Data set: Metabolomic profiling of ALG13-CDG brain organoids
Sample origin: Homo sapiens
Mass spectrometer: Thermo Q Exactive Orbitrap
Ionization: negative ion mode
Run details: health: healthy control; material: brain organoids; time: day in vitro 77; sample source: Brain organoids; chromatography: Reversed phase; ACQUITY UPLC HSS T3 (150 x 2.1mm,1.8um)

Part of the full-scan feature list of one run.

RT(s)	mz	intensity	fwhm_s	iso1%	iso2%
605	96.970	1.8e7	6	-	-
606	115.921	2.4e7	4	-	-
610	146.966	1.6e7	10	-	-
611	115.921	2.2e7	2	-	-
611	116.929	2.0e7	3	-	-
611	161.914	1.9e7	10	-	-
616	87.009	2.1e7	7	-	-
617	96.970	1.9e7	11	-	-
618	87.009	2.9e7	3	-	-
618	103.040	1.7e7	3	-	-
619	116.929	3.7e7	8	-	-
619	141.017	3.3e7	6	-	-
622	116.929	3.6e7	2	-	-
622	141.017	3.4e7	3	-	-
622	115.921	2.5e7	3	-	-
622	103.040	2.2e7	3	-	-
623	96.970	2.2e7	6	-	-
625	87.009	4.1e7	7	-	-
626	116.929	4.5e7	8	-	-
626	87.009	3.9e7	2	-	-
626	141.017	4.1e7	5	-	-
626	115.921	3.3e7	4	-	-
626	103.040	2.8e7	5	-	-
628	87.009	4.5e7	3	-	-
628	96.970	2.2e7	4	-	-
629	141.017	4.1e7	13	-	-
629	115.921	3.3e7	5	-	-
632	87.009	4.2e7	3	-	-
632	103.040	2.6e7	2	-	-
633	116.929	3.7e7	2	-	-
633	96.970	3.0e7	5	-	-
633	103.040	2.5e7	2	-	-
634	168.991	1.8e7	3	-	-
635	103.040	2.6e7	2	-	-
636	115.921	2.9e7	3	-	-
637	103.040	2.5e7	5	-	-
640	87.009	5.1e7	11	-	-
640	96.970	3.9e7	16	-	-
640	168.991	2.8e7	13	4	1
642	115.921	3.5e7	3	-	-
642	103.040	2.6e7	15	-	-
643	116.929	4.0e7	3	-	-
643	141.017	3.6e7	3	-	-
644	87.009	4.9e7	3	-	-
644	115.921	2.8e7	3	-	-
647	87.009	5.7e7	4	-	-
647	141.017	3.5e7	5	-	-
650	87.009	5.6e7	4	-	-
654	87.009	6.3e7	10	-	-
654	141.017	3.5e7	4	-	-
654	115.921	3.3e7	5	-	-
654	103.040	2.4e7	2	-	-
655	116.929	3.0e7	3	-	-
655	96.970	2.1e7	5	-	-
657	96.970	1.8e7	12	-	-
658	115.921	3.4e7	6	-	-
658	115.040	2.0e7	2	-	-
660	141.017	3.0e7	2	-	-
660	115.040	3.2e7	10	5	1
662	115.921	2.8e7	3	-	-
663	87.009	6.7e7	6	-	-
669	103.040	2.0e7	3	-	-
669	141.017	3.5e7	14	-	-
670	87.009	6.2e7	3	-	-
672	116.929	2.8e7	7	-	-
673	87.009	6.4e7	3	-	-
673	103.040	1.9e7	3	-	-
674	116.929	2.7e7	2	-	-
675	87.009	6.2e7	5	-	-
679	87.009	5.5e7	16	-	-
680	115.921	2.7e7	3	1	-
681	115.921	3.0e7	3	1	-
681	116.929	2.6e7	6	-	-
682	141.017	3.1e7	5	-	-
682	103.040	1.8e7	6	-	-
685	116.929	2.6e7	11	-	-
685	115.921	3.0e7	6	-	-
688	103.040	1.7e7	3	-	-
692	141.017	3.3e7	9	-	-
692	115.921	3.0e7	3	-	-
692	103.040	1.7e7	8	-	-
694	87.009	3.8e7	2	-	-
695	115.921	2.8e7	5	-	-
696	87.009	3.4e7	2	-	-
698	116.929	2.5e7	10	-	-
701	87.009	3.4e7	4	-	-
703	87.045	1.6e7	2	-	-
704	116.929	2.8e7	3	-	-
705	115.921	3.3e7	2	-	-
705	141.017	3.1e7	2	-	-
705	87.009	2.8e7	2	-	-
706	116.929	2.6e7	3	-	-
707	115.921	3.1e7	3	-	-
708	141.017	3.1e7	10	-	-
709	87.009	2.6e7	2	-	-
709	87.045	2.2e7	2	-	-
711	115.921	2.8e7	2	-	-
711	101.024	1.7e7	3	-	-
713	87.045	2.6e7	2	-	-
714	115.921	3.1e7	5	-	-
